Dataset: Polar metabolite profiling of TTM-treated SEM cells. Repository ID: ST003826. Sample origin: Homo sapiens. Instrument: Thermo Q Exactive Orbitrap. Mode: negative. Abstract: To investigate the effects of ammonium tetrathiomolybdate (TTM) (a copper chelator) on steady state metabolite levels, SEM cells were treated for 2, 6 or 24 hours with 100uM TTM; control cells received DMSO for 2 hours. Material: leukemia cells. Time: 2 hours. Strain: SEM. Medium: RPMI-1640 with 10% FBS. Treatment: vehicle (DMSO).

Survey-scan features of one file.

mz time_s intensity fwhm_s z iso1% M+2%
538.779 1139 6.8e5 25 - - -
644.745 1139 4.7e5 14 1 15 -
312.875 1139 4.4e5 20 - - -
187.934 1139 4.3e5 22 - - -
253.906 1139 3.2e5 19 - - -
766.685 1139 2.6e5 16 - - -
285.932 1139 2.3e5 22 - - -
220.944 1139 2.2e5 27 - - -
652.732 1139 2.0e5 11 - - -
366.844 1141 2.7e6 21 1 4 16
432.815 1141 2.2e6 25 1 9 14
328.849 1141 5.9e5 21 - - -
288.895 1141 4.8e5 20 - - -
272.900 1141 2.2e5 21 - - -
156.952 1142 6.2e5 26 - - -
660.719 1142 3.5e5 26 - - -
206.928 1142 2.4e5 25 - - -
286.916 1142 2.2e5 20 - - -
222.923 1142 2.0e5 23 - - -
888.623 1142 2.0e5 27 - - -
424.828 1143 4.2e5 14 1 23 -
309.872 1143 2.2e5 19 - - -
676.695 1143 2.2e5 30 - - -
371.846 1143 2.1e5 14 - - -
95.986 1144 2.8e6 11 - - -
448.789 1144 1.2e6 25 1 8 24
106.041 1144 9.9e5 5 - - -
109.040 1144 7.7e5 5 - - -
488.782 1144 6.7e5 26 - - -
83.025 1144 4.2e5 5 - - -
384.816 1144 2.8e5 21 - - -
594.746 1144 2.7e5 31 - - -
782.659 1144 2.2e5 30 - - -
91.030 1144 2.1e5 6 - - -
554.754 1145 6.1e5 21 - - -
440.802 1145 2.1e5 31 1 41 -
80.012 1146 2.2e6 17 - - -
398.791 1146 4.3e5 16 - - -
119.001 1146 3.6e5 22 - - -
97.984 1146 2.5e5 25 - - -
342.825 1148 1.9e6 19 - - -
72.970 1148 1.7e6 25 - - -
382.818 1148 1.4e6 20 - - -
198.905 1148 1.3e6 19 - - -
200.941 1148 1.2e6 25 - - -
154.915 1148 5.7e5 22 - - -
161.957 1148 5.3e5 22 - - -
358.799 1148 4.4e5 14 - - -
184.929 1148 4.0e5 23 - - -
304.869 1148 3.8e5 16 - - -
141.973 1148 3.2e5 27 - - -
276.853 1149 1.6e6 18 - - -
236.861 1149 1.5e6 14 - - -
194.908 1149 8.8e5 21 - - -
464.763 1149 4.8e5 21 - - -
344.823 1149 4.1e5 19 - - -
570.728 1149 3.6e5 24 - - -
278.851 1149 3.6e5 16 - - -
238.859 1149 3.4e5 18 - - -
320.843 1149 2.6e5 18 - - -
504.755 1150 3.2e5 25 - - -
269.879 1150 2.1e5 19 - - -
106.041 1151 6.1e5 7 - - -
83.025 1151 3.7e5 7 - - -
162.947 1151 2.9e5 30 - - -
166.957 1152 2.7e6 11 - - -
135.030 1154 3.3e6 12 - - -
153.997 1155 3.3e6 7 - - -
83.025 1161 2.4e5 6 - - -
153.997 1169 3.2e6 13 - - -
106.041 1169 3.7e5 6 - - -
83.025 1169 3.0e5 5 - - -
153.997 1174 3.3e6 12 - - -
265.147 1174 2.0e5 5 - - -
172.958 1185 2.0e6 6 - - -
106.041 1191 4.5e5 6 - - -
